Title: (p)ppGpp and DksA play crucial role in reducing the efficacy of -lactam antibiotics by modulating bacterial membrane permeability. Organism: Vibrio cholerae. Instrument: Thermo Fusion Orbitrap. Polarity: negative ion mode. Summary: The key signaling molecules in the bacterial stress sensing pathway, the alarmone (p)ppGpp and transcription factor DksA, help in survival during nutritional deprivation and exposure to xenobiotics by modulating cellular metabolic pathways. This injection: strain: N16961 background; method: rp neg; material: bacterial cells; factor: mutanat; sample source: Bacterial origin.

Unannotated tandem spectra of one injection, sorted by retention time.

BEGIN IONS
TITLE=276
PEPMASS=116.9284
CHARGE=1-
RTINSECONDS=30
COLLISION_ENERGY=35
73.0290 29
75.0664 11
99.9255 999
116.9283 753
END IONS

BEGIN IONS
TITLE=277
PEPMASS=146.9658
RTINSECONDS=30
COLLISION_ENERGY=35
61.9881 999
END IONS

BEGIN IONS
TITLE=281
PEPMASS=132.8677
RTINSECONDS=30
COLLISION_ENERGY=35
50.9158 122
51.9385 112
85.0965 127
132.8675 999
END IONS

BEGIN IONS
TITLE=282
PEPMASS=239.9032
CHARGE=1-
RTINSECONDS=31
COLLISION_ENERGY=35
80.0809 883
100.0255 952
128.8697 885
162.1444 842
180.9842 999
217.1734 857
END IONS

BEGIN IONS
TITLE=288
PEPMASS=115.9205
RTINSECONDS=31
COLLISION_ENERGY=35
63.3883 309
65.6185 304
67.7148 380
70.4784 397
71.6846 336
84.0775 279
99.9254 999
101.1909 343
115.9202 798
END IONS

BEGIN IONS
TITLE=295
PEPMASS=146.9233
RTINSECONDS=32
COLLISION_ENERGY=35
61.9881 999
END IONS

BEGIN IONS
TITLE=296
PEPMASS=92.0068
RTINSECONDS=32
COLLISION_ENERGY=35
54.3237 824
54.6490 843
56.1946 831
60.2270 818
60.4248 999
62.5651 752
62.6825 784
66.5711 757
68.4767 770
72.1308 809
82.9581 750
END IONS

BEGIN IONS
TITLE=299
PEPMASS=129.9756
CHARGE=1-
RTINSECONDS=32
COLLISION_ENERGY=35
51.8857 21
52.6987 21
53.5733 22
59.9930 21
61.9881 999
69.2846 18
70.2560 22
117.5746 25
END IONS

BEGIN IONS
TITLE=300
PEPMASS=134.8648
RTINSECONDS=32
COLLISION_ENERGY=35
58.9322 203
89.0241 999
106.9569 189
134.8649 935
END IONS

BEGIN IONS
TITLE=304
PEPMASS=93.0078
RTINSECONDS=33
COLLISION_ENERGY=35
50.6447 831
51.1774 845
56.1742 999
58.4977 839
74.5830 813
75.4585 771
END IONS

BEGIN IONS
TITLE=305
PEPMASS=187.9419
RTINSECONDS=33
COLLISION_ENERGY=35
61.9881 421
62.0263 80
141.8678 999
159.8785 236
END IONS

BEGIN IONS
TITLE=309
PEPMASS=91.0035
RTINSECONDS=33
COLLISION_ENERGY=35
50.6968 869
57.7363 726
62.2031 727
65.7240 879
70.8262 752
73.6126 999
83.2835 737
END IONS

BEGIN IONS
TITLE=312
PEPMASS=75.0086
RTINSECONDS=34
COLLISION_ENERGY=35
50.2081 80
51.8672 87
54.5634 82
58.1668 84
68.2587 83
71.5159 99
72.9927 86
75.0085 999
END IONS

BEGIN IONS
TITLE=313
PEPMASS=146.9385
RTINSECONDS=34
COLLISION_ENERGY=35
61.9881 999
END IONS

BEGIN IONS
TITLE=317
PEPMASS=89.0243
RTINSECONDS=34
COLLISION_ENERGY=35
50.4453 150
51.1597 183
51.9430 161
59.6334 160
64.5960 156
89.0241 999
END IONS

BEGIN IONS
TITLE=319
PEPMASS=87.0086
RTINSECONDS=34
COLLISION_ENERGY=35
53.4444 999
53.5441 987
57.8854 918
61.5545 916
64.2618 893
67.4291 852
73.4112 987
END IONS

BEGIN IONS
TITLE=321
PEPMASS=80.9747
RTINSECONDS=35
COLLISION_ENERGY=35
52.7256 853
55.7975 798
63.2826 999
63.3554 955
67.3904 812
68.6583 836
69.0422 758
69.5120 760
72.7240 801
74.2432 941
END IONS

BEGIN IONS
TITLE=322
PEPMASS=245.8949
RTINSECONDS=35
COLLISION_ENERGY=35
79.0697 940
81.9717 933
119.0601 999
161.8153 908
END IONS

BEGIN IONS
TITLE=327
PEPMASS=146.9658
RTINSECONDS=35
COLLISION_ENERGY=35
61.9881 999
END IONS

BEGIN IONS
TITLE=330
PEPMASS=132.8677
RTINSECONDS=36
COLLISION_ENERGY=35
87.0082 136
87.8679 140
113.9048 104
132.8675 999
END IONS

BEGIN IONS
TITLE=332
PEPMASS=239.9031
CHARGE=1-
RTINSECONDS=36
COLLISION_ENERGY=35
58.3238 485
58.6842 458
72.5947 518
97.3228 453
103.5335 477
109.8505 511
115.2209 461
115.2265 492
127.8592 581
133.6879 515
134.9638 456
145.2444 545
173.5540 999
208.5092 575
END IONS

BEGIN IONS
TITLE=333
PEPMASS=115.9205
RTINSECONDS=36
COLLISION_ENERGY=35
50.4380 622
53.4375 693
59.0894 612
59.8353 557
60.2654 655
64.3138 661
67.4231 686
75.9140 638
79.7027 599
99.9254 999
END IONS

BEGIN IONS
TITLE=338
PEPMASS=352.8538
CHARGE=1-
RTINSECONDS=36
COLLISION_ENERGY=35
54.0447 809
75.0145 799
75.8816 827
90.9944 819
124.9164 813
154.1536 733
175.1794 907
192.9616 855
264.1672 999
END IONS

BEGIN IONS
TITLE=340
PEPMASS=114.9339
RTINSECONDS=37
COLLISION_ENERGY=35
63.9281 210
94.9269 225
97.9309 999
114.9336 610
END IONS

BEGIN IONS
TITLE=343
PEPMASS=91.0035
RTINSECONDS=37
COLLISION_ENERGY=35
50.6892 899
51.4171 850
51.8094 835
62.5476 999
65.1411 849
65.4627 860
66.6402 842
67.6600 800
68.8879 848
75.3995 894
76.5690 863
84.1629 935
84.9706 948
END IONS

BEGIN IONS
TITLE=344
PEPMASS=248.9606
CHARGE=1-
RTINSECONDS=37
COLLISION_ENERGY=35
54.9238 11
55.0243 13
92.9196 26
108.8915 12
112.9853 999
125.0423 13
136.9094 23
171.1389 14
END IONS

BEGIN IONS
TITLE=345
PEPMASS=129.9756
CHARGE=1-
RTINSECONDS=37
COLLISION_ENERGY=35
61.9881 999
END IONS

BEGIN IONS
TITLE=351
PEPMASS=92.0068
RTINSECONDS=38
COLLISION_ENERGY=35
52.5577 891
55.2039 878
56.5181 999
58.0497 933
59.8551 970
61.6069 922
62.1294 945
76.4494 935
END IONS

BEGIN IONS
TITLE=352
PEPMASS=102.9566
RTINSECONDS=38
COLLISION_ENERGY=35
50.8324 920
51.7078 999
52.9683 814
53.1942 897
58.8482 814
67.7040 809
69.4484 839
71.1804 721
72.3999 804
END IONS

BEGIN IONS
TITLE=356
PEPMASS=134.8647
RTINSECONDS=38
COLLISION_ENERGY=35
60.8935 92
61.9978 102
89.0240 402
134.8650 999
END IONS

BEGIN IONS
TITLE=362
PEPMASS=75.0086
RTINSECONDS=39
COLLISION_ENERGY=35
57.1308 74
62.8207 66
64.2178 74
75.0085 999
END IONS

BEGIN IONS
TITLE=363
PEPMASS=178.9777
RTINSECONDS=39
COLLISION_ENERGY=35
90.9243 95
90.9979 999
95.8615 79
102.9989 78
134.9877 860
136.0159 82
178.9774 110
END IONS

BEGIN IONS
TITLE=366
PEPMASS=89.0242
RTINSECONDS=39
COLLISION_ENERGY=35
89.0241 999
END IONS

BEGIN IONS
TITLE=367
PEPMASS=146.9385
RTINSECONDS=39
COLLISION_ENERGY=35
61.9881 999
78.9757 33
90.9298 30
136.0641 37
143.1101 30
END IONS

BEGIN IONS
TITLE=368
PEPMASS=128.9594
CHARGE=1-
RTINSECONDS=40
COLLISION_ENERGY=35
53.3822 967
71.9750 999
117.6665 988
END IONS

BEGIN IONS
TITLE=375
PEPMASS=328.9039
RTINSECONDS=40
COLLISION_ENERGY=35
60.0753 839
85.0160 694
96.9374 655
102.9332 999
103.1425 765
115.9652 758
150.0041 956
150.0108 965
192.0519 960
250.2240 926
274.8593 858
314.9674 759
END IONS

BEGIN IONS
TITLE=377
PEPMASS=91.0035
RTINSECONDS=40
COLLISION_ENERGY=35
68.8680 867
71.5108 948
71.6317 924
82.9667 999
END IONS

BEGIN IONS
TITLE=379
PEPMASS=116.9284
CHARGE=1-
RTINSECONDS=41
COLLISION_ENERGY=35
73.0290 38
99.9255 999
116.9282 736
END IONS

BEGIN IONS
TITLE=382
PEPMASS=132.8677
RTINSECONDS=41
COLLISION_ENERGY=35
71.0044 139
78.9588 999
96.9692 589
105.1301 150
127.9778 157
END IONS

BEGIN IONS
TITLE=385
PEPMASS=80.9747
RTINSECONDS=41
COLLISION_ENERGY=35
50.9333 962
51.1821 868
57.9982 962
60.4664 873
60.7275 789
61.3058 899
66.3078 642
66.8038 778
70.8555 819
73.2764 988
76.6467 999
END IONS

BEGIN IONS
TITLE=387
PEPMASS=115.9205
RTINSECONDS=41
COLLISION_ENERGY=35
72.5082 839
115.9200 999
END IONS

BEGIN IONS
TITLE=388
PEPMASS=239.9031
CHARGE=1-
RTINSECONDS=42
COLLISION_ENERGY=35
61.0032 999
62.0491 970
69.8986 989
203.7948 985
END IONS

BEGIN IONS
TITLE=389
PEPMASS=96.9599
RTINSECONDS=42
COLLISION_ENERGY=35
78.9588 999
79.9571 454
86.9964 33
96.9598 765
END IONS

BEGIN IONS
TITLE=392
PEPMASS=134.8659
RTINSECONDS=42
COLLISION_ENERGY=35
53.9478 205
57.9817 237
58.0589 213
78.9586 337
89.0239 999
96.9689 262
99.9254 291
107.0557 263
END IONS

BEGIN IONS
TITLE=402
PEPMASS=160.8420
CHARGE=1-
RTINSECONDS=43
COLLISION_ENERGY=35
74.0890 106
83.9707 119
89.0596 136
92.9160 94
92.9276 221
108.9414 108
160.8419 999
END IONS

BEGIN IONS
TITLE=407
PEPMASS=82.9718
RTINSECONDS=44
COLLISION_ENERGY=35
51.5949 875
55.6295 972
56.5727 877
59.0240 908
69.7484 958
72.8204 999
74.7773 911
END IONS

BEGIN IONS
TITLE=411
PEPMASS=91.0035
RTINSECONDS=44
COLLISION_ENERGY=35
50.9231 921
51.7329 968
59.1671 867
65.6245 834
69.7206 841
73.3047 756
73.6738 868
74.0291 800
74.3942 828
75.8222 910
76.5559 999
80.9338 786
END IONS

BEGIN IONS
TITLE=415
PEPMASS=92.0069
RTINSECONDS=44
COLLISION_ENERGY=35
53.3924 984
57.8375 839
59.8259 999
60.3962 859
62.1263 885
87.9356 904
END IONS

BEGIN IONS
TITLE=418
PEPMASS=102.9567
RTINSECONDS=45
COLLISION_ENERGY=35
51.7376 875
52.8369 841
68.4847 941
73.4801 863
74.9490 904
87.6394 961
93.5600 999
END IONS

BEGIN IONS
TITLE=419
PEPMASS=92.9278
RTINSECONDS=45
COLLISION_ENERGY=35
55.6409 999
56.8264 735
57.9919 683
67.1509 752
73.4557 735
88.4108 814
END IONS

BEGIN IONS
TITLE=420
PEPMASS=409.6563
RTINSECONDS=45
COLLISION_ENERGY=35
60.5982 406
66.1719 462
66.5910 432
72.0414 429
85.8256 460
90.1683 456
113.9223 423
129.2995 423
133.4715 453
173.5418 999
186.5843 585
259.4173 456
END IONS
